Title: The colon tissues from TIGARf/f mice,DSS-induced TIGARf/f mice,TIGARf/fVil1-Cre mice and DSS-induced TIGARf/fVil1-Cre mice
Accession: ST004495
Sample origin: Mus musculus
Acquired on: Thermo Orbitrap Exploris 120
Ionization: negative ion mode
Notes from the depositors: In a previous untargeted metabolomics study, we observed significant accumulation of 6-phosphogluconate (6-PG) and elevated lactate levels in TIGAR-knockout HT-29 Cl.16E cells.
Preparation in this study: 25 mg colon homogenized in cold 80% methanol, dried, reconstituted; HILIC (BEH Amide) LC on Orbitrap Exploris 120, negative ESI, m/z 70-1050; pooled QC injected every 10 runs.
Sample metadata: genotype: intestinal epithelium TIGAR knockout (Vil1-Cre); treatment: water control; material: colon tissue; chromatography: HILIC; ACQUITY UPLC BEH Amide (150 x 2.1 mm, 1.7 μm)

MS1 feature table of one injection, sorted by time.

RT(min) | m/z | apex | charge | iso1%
2.92 | 750.5396 | 1.4e5 | - | -
2.92 | 206.9390 | 1.1e6 | - | -
2.92 | 219.9559 | 3.9e5 | - | -
2.92 | 156.9909 | 2.1e5 | - | -
2.92 | 217.9605 | 1.1e6 | - | -
2.92 | 184.0102 | 5.6e5 | - | -
2.92 | 199.9098 | 3.9e5 | - | -
2.92 | 495.3380 | 3.8e5 | - | -
2.92 | 514.3754 | 1.7e5 | - | -
2.93 | 824.5811 | 2.7e5 | - | -
2.93 | 203.9052 | 2.0e5 | - | -
2.93 | 283.0285 | 2.0e5 | - | -
2.93 | 569.2651 | 1.4e5 | - | -
2.94 | 822.5668 | 1.3e5 | - | -
2.94 | 852.6110 | 1.5e5 | - | -
2.95 | 890.5909 | 4.0e5 | 1 | 63
2.95 | 892.6058 | 3.5e5 | 1 | 49
2.95 | 238.9688 | 2.9e5 | - | -
2.95 | 555.2917 | 2.3e5 | - | -
2.95 | 213.9263 | 1.8e5 | - | -
2.95 | 216.9251 | 7.2e5 | - | -
2.95 | 762.5060 | 4.4e5 | 1 | 44
2.95 | 474.2917 | 3.8e5 | - | -
2.95 | 888.5767 | 2.8e5 | 1 | 55
2.96 | 393.2912 | 3.9e5 | - | -
2.96 | 476.2615 | 3.7e5 | - | -
2.96 | 487.2730 | 3.3e5 | 1 | 35
2.96 | 429.2581 | 2.2e5 | - | -
2.96 | 872.5633 | 2.1e5 | 1 | 52
2.96 | 569.3331 | 1.4e5 | - | -
2.97 | 849.5749 | 2.1e5 | 1 | 69
2.97 | 871.5800 | 2.0e5 | - | -
2.98 | 218.9222 | 6.6e5 | - | -
2.98 | 869.5637 | 3.2e5 | 1 | 56
2.98 | 187.0513 | 5.2e5 | 1 | 11
2.98 | 428.2647 | 2.0e5 | - | -
2.99 | 868.6056 | 1.0e6 | 1 | 50
2.99 | 946.5794 | 3.1e5 | 1 | 55
2.99 | 842.5390 | 2.2e5 | - | -
2.99 | 948.5942 | 2.0e5 | - | -
2.99 | 867.5484 | 4.2e5 | 1 | 61
2.99 | 847.5601 | 3.8e5 | 1 | 47
2.99 | 202.9874 | 2.3e5 | - | -
2.99 | 736.4914 | 2.0e5 | - | -
2.99 | 160.0405 | 1.7e5 | - | -
3.00 | 208.9359 | 6.8e5 | - | -
3.00 | 840.5303 | 2.5e5 | - | -
3.00 | 950.6088 | 1.5e5 | 1 | 47
3.00 | 537.3410 | 1.3e5 | - | -
3.00 | 162.9491 | 2.8e5 | - | -
3.00 | 862.5602 | 2.5e5 | 1 | 59
3.00 | 851.5932 | 1.6e5 | - | -
3.00 | 611.2755 | 1.4e5 | - | -
3.00 | 572.3119 | 5.5e5 | 1 | 35
3.00 | 219.0074 | 2.5e5 | - | -
3.00 | 762.5295 | 1.5e5 | - | -
3.00 | 826.5970 | 1.4e5 | - | -
3.01 | 565.3216 | 2.5e5 | - | -
3.01 | 368.2412 | 2.6e5 | - | -
3.01 | 925.5511 | 1.9e5 | 1 | 81
3.01 | 533.2528 | 1.7e5 | - | -
3.01 | 196.8753 | 1.5e5 | - | -
3.01 | 928.5262 | 1.5e5 | 1 | 66
3.02 | 823.5606 | 8.3e5 | 1 | 50
3.02 | 922.5788 | 7.5e5 | 1 | 50
3.02 | 451.3282 | 5.0e5 | 1 | 29
3.02 | 841.5338 | 3.0e5 | - | -
3.02 | 163.0401 | 2.7e5 | - | -
3.02 | 531.2539 | 2.0e5 | - | -
3.02 | 402.1792 | 1.3e5 | - | -
3.02 | 816.5301 | 7.4e5 | - | -
3.02 | 93.3981 | 2.5e5 | - | -
3.02 | 870.6169 | 2.0e5 | - | -
3.02 | 197.8079 | 1.9e5 | - | -
3.02 | 898.5330 | 1.6e5 | 1 | 48
3.02 | 491.3091 | 1.5e5 | - | -
3.02 | 581.3921 | 1.4e5 | - | -
3.02 | 483.0908 | 1.4e5 | - | -
3.02 | 158.0611 | 1.4e5 | - | -
3.02 | 814.5153 | 1.3e5 | - | -
3.03 | 287.2422 | 3.1e5 | - | -
3.03 | 192.8807 | 2.6e5 | - | -
3.03 | 920.5626 | 1.5e5 | 1 | 45
3.03 | 211.9292 | 5.3e5 | - | -
3.03 | 202.0263 | 3.4e5 | - | -
3.03 | 826.5573 | 2.7e5 | 1 | 51
3.03 | 148.0404 | 2.4e5 | - | -
3.03 | 489.2631 | 1.8e5 | - | -
3.04 | 427.2617 | 7.3e5 | - | -
3.04 | 449.2434 | 2.9e5 | - | -
3.04 | 549.2745 | 2.2e5 | - | -
3.04 | 766.5402 | 1.6e5 | - | -
3.04 | 836.5448 | 1.5e5 | 1 | 72
3.04 | 218.9991 | 1.4e5 | - | -
3.05 | 176.9975 | 2.0e5 | - | -
3.05 | 264.0990 | 1.4e5 | - | -
3.05 | 149.9867 | 1.7e5 | - | -
3.06 | 845.5639 | 7.2e5 | 1 | 42
3.06 | 825.5759 | 4.2e5 | 1 | 44
3.06 | 924.5937 | 4.1e5 | 1 | 43
3.07 | 813.5471 | 2.3e5 | - | -
3.07 | 172.9353 | 1.4e5 | - | -
3.08 | 818.5395 | 4.1e5 | - | -
3.08 | 812.5447 | 5.0e5 | - | -
3.09 | 119.9470 | 5.6e5 | - | -
3.09 | 245.9031 | 3.2e5 | - | -
3.09 | 772.5282 | 3.1e5 | - | -
3.09 | 738.5086 | 2.4e5 | 1 | 50
3.09 | 828.5737 | 2.0e5 | - | -
3.10 | 203.0231 | 3.8e5 | - | -
3.10 | 310.9666 | 1.7e5 | - | -
3.11 | 799.5606 | 6.1e5 | 1 | 43
3.11 | 792.5306 | 5.9e5 | - | -
3.11 | 898.5792 | 5.8e5 | 1 | 48
3.11 | 817.5337 | 4.2e5 | - | -
3.11 | 194.8777 | 2.7e5 | - | -
3.11 | 797.5456 | 2.2e5 | 1 | 47
3.11 | 901.5506 | 1.6e5 | 1 | 55
3.11 | 217.0482 | 1.3e5 | - | -
3.11 | 819.5496 | 1.0e6 | 1 | 55
3.11 | 91.0553 | 3.1e5 | - | -
3.11 | 794.5375 | 3.1e5 | 1 | 40
3.11 | 896.5638 | 2.3e5 | 1 | 52
3.11 | 790.5145 | 2.1e5 | - | -
3.11 | 180.0164 | 1.9e5 | - | -
3.11 | 90.7315 | 1.9e5 | - | -
3.12 | 309.0689 | 1.8e5 | - | -
3.12 | 211.0588 | 1.5e5 | - | -
3.12 | 748.5278 | 5.4e5 | 1 | 52
3.12 | 415.1143 | 1.5e5 | - | -
3.12 | 214.0333 | 1.5e5 | - | -
3.13 | 802.5577 | 2.3e5 | 1 | 47
3.13 | 213.9058 | 1.5e5 | - | -
3.14 | 746.5131 | 8.3e5 | 1 | 48
3.14 | 130.0591 | 1.3e5 | - | -
3.14 | 804.5735 | 1.3e5 | 1 | 53
3.14 | 793.5347 | 4.3e5 | - | -
3.15 | 773.5405 | 2.2e5 | 1 | 66
3.15 | 179.8601 | 1.5e5 | - | -
3.15 | 788.5453 | 7.8e5 | 1 | 53
3.15 | 872.5632 | 3.0e5 | 1 | 33
3.15 | 766.5130 | 2.1e5 | 1 | 54
3.16 | 177.8623 | 2.5e5 | - | -
3.16 | 791.5187 | 2.3e5 | - | -
3.16 | 722.5130 | 7.6e5 | 1 | 46
3.16 | 374.9917 | 4.9e5 | 1 | 13
3.16 | 246.8951 | 2.6e5 | - | -
3.16 | 392.9639 | 2.0e5 | - | -
3.16 | 203.0328 | 1.4e5 | - | -
3.16 | 145.0408 | 1.4e5 | - | -
3.17 | 119.9470 | 6.9e5 | - | -
3.17 | 159.1026 | 2.3e5 | - | -
3.17 | 175.8654 | 2.3e5 | - | -
3.17 | 198.9083 | 1.8e5 | - | -
3.17 | 239.9456 | 1.5e5 | - | -
3.18 | 266.9154 | 4.0e5 | - | -
3.18 | 162.8425 | 1.4e5 | - | -
3.18 | 268.9108 | 1.3e5 | - | -
3.18 | 122.9758 | 7.8e5 | - | -
3.18 | 383.9831 | 1.4e5 | - | -
3.19 | 121.0295 | 1.1e6 | - | -
3.19 | 788.5221 | 2.8e5 | 1 | 52
3.19 | 212.9274 | 2.3e5 | - | -
3.19 | 149.0244 | 2.5e5 | - | -
3.19 | 762.5314 | 2.4e5 | 1 | 57
3.20 | 197.9064 | 2.9e5 | - | -
3.20 | 201.9970 | 2.4e5 | - | -
3.21 | 247.8922 | 7.8e5 | - | -
3.21 | 116.9725 | 4.6e5 | - | -
3.21 | 117.0193 | 4.5e5 | - | -
3.21 | 199.0224 | 3.0e5 | - | -
3.21 | 89.0244 | 7.1e5 | - | -
3.21 | 764.5204 | 3.6e5 | 1 | 44
3.21 | 71.0139 | 2.8e5 | - | -
3.21 | 275.0086 | 2.8e5 | - | -
3.21 | 189.0041 | 2.1e5 | - | -
3.22 | 191.8581 | 2.6e5 | - | -
3.22 | 231.9436 | 2.3e5 | - | -
3.22 | 143.9915 | 1.1e6 | - | -
3.22 | 220.8731 | 2.4e5 | - | -
3.22 | 766.5410 | 1.6e5 | 1 | 34
3.22 | 118.9696 | 1.6e5 | - | -
3.23 | 119.9470 | 8.7e5 | - | -
3.23 | 218.8765 | 8.1e5 | - | -
3.23 | 762.5063 | 5.6e5 | 1 | 52
3.23 | 210.9310 | 3.3e5 | - | -
3.23 | 170.8874 | 1.8e5 | - | -
3.23 | 167.8369 | 1.8e5 | - | -
3.23 | 281.0256 | 1.5e5 | - | -
3.23 | 176.9811 | 1.6e5 | - | -
3.24 | 121.9441 | 3.1e5 | - | -
3.24 | 92.9280 | 2.4e5 | - | -
3.24 | 359.0142 | 2.0e5 | - | -
3.24 | 274.9617 | 1.5e5 | - | -
3.24 | 214.9037 | 1.5e5 | - | -
3.25 | 136.0073 | 1.0e6 | - | -
3.25 | 192.9588 | 9.8e5 | - | -
3.25 | 222.9521 | 7.0e5 | - | -
3.25 | 194.9556 | 3.2e5 | - | -
3.25 | 94.9251 | 1.8e5 | - | -
